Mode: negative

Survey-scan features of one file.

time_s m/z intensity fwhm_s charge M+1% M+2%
890 714.190 1.5e1 6 - - -
890 823.490 1.0e1 5 - - -
890 486.285 9.1e0 4 - - -
891 102.930 1.2e1 5 - - -
893 101.933 2.9e1 13 - - -
893 113.925 1.3e1 6 - - -
893 170.830 1.2e1 4 - - -
893 145.927 1.1e1 4 - - -
893 183.860 1.0e1 3 - - -
894 125.929 3.7e1 15 - - -
894 274.784 1.4e1 5 - - -
894 125.931 3.4e1 9 - - -
894 208.821 1.5e1 4 - - -
895 294.184 1.3e1 4 - - -
896 995.550 1.4e1 2 - - -
896 713.195 1.8e1 13 - - -
897 806.488 3.3e1 4 - - -
897 344.868 1.0e1 5 - - -
897 178.855 8.1e0 3 - - -
898 191.858 5.1e0 7 - - -
898 697.498 1.1e1 5 - - -
899 451.323 8.1e0 4 - - -
899 136.892 4.0e1 15 - - -
899 851.493 1.5e1 8 - - -
899 197.853 1.1e1 4 - - -
900 101.935 2.9e1 6 - - -
900 114.935 2.8e1 3 - - -
900 201.854 1.9e1 7 - - -
900 421.226 1.8e1 10 - - -
900 189.857 1.5e1 5 - - -
900 272.796 1.8e1 6 - - -
901 325.187 4.5e1 33 - - -
901 210.827 1.4e1 3 - - -
901 370.789 7.1e0 6 - - -
901 713.182 1.9e1 2 - - -
901 714.174 9.1e0 4 - - -
902 763.586 1.0e1 4 - - -
903 619.263 5.4e1 3 - - -
903 216.858 3.8e1 6 - - -
903 406.272 2.1e1 4 - - -
903 114.939 3.3e1 3 - - -
903 895.399 2.2e1 5 - - -
904 101.929 2.6e1 5 - - -
904 308.754 2.2e1 5 - - -
904 234.823 2.1e1 8 - - -
904 620.269 2.0e1 5 - - -
904 421.231 1.9e1 4 - - -
905 619.250 4.6e1 5 - - -
905 283.782 1.4e1 5 - - -
905 1013.581 1.8e1 6 - - -
906 713.187 2.1e1 3 - - -
906 620.261 2.0e1 4 - - -
906 102.941 1.7e1 6 - - -
906 184.869 1.6e1 3 - - -
906 485.289 3.6e1 15 - - -
906 813.456 3.5e1 3 - - -
906 176.859 2.0e1 4 - - -
906 190.865 1.3e1 6 - - -
906 275.793 1.1e1 5 - - -
907 814.471 2.2e1 4 - - -
907 189.855 1.4e1 3 - - -
907 126.933 6.6e0 5 - - -
907 779.480 2.3e1 6 - - -
907 135.897 1.9e1 4 - - -
907 290.791 1.5e1 4 - - -
908 272.793 1.5e1 5 - - -
909 824.486 4.6e1 7 - - -
909 136.895 3.8e1 8 - - -
909 822.483 3.3e1 6 - - -
909 234.817 2.0e1 5 - - -
909 174.866 3.3e1 13 - - -
909 308.747 2.4e1 7 - - -
910 797.506 1.7e1 5 - - -
910 997.577 2.9e1 7 - - -
910 176.861 1.2e1 5 - - -
911 806.490 2.6e1 4 - - -
911 376.706 1.4e1 4 - - -
911 695.408 1.3e1 6 - - -
912 293.181 5.5e1 21 - - -
912 118.928 3.4e1 24 - - -
912 274.788 3.4e1 15 - - -
912 316.770 1.2e1 3 - - -
912 998.590 1.1e1 4 - - -
912 465.351 1.1e1 6 - - -
913 762.502 3.0e1 4 - - -
913 395.263 5.2e1 9 - - -
913 136.892 3.6e1 10 - - -
913 172.866 1.5e1 5 - - -
913 735.492 1.2e1 4 - - -
913 123.902 1.2e1 11 - - -
913 141.928 9.1e0 7 - - -
913 306.752 9.1e0 5 - - -
914 113.927 3.2e1 19 - - -
914 925.244 2.4e1 4 - - -
914 714.195 1.1e1 4 - - -
914 174.867 3.5e1 5 - - -
914 294.183 9.1e0 6 - - -
915 290.782 2.5e1 3 - - -
915 234.821 1.8e1 5 - - -
915 125.901 1.7e1 5 - - -
916 125.929 4.5e1 24 - - -
916 396.710 9.1e0 3 - - -
916 202.864 9.7e0 5 - - -
916 214.862 9.1e0 5 - - -
917 184.867 2.2e1 10 - - -
917 485.283 2.9e1 6 - - -
917 421.234 1.8e1 6 - - -
917 852.506 1.8e1 4 - - -
917 123.906 1.4e1 5 - - -
917 176.870 1.3e1 4 - - -
918 713.181 2.9e1 6 - - -
918 308.753 2.4e1 8 - - -
918 310.747 2.2e1 11 - - -
918 210.818 1.7e1 5 - - -
918 135.895 1.4e1 3 - - -
918 949.556 3.0e1 4 - - -
918 376.715 1.7e1 5 - - -
918 198.867 1.4e1 5 - - -
919 290.791 1.8e1 3 - - -
919 234.824 2.4e1 6 - - -
920 145.926 1.3e1 4 - - -
920 201.859 2.9e1 23 - - -
921 291.784 1.2e1 4 - - -
921 805.481 3.8e1 5 - - -
921 823.511 2.3e1 3 - - -
921 135.897 1.6e1 4 - - -
921 213.862 1.1e1 5 - - -
922 457.324 3.4e1 4 - - -
922 208.824 2.3e1 11 - - -
923 807.477 2.7e1 3 - - -
923 714.181 2.0e1 8 - - -
923 308.750 1.9e1 5 - - -
923 376.722 1.6e1 4 - - -
923 926.255 1.3e1 4 - - -
924 325.189 3.5e1 12 - - -
924 214.868 1.3e1 7 - - -
924 406.275 3.6e1 15 - - -
924 457.315 3.1e1 3 - - -
924 126.937 7.1e0 4 - - -
925 341.726 1.5e1 5 - - -
926 176.864 1.6e1 3 - - -
926 118.930 3.2e1 12 - - -
926 395.253 1.4e1 3 - - -
927 791.499 5.4e1 7 - - -
927 308.748 2.4e1 4 - - -
927 793.526 1.1e1 4 - - -
927 274.794 3.7e1 9 - - -
928 290.780 1.6e1 4 - - -
928 316.786 1.5e1 7 - - -
928 169.877 1.4e1 4 - - -
929 113.928 3.3e1 11 - - -
929 374.714 1.9e1 3 - - -
929 178.854 8.1e0 6 - - -
930 293.183 4.4e1 3 - - -
930 705.486 9.0e0 4 - - -
930 217.855 2.1e1 6 - - -
931 114.936 4.4e1 39 - - -
931 174.867 2.9e1 9 - - -
931 198.871 1.5e1 5 - - -
931 341.718 1.2e1 3 - - -
931 375.709 8.2e0 4 - - -
931 293.180 4.2e1 8 - - -
931 759.461 3.0e1 5 - - -
931 184.866 2.7e1 5 - - -
932 821.543 4.0e1 9 - - -
932 481.333 1.1e1 4 - - -
932 154.946 8.1e0 5 - - -
933 795.511 2.1e1 4 - - -
933 218.824 1.3e1 6 - - -
933 926.228 1.2e1 8 - - -
933 325.184 3.6e1 5 - - -
933 290.788 1.5e1 5 - - -
934 276.786 2.2e1 6 - - -
935 310.750 1.9e1 5 - - -
935 263.166 1.5e1 5 - - -
935 714.187 1.4e1 5 - - -
935 627.444 3.0e1 16 - - -
935 234.817 2.8e1 6 - - -
935 299.783 2.3e1 5 - - -
935 308.749 1.8e1 5 - - -
935 505.195 9.4e0 4 - - -
936 118.930 2.9e1 10 - - -
936 118.926 3.4e1 10 - - -
937 113.926 3.9e1 11 - - -
937 201.860 3.5e1 3 - - -
937 377.718 7.9e0 3 - - -
938 274.790 3.7e1 8 - - -
938 691.547 1.7e1 4 - - -
938 123.906 1.4e1 6 - - -
938 749.496 1.2e1 5 - - -
938 190.859 1.2e1 3 - - -
939 325.188 3.7e1 10 - - -
939 102.937 2.7e1 28 - - -
939 217.854 2.1e1 12 - - -
939 925.229 1.8e1 11 - - -
939 388.714 8.2e0 7 - - -
940 400.717 1.0e1 5 - - -
940 395.263 9.8e0 6 - - -
941 849.509 1.5e1 5 - - -
941 183.862 1.4e1 5 - - -
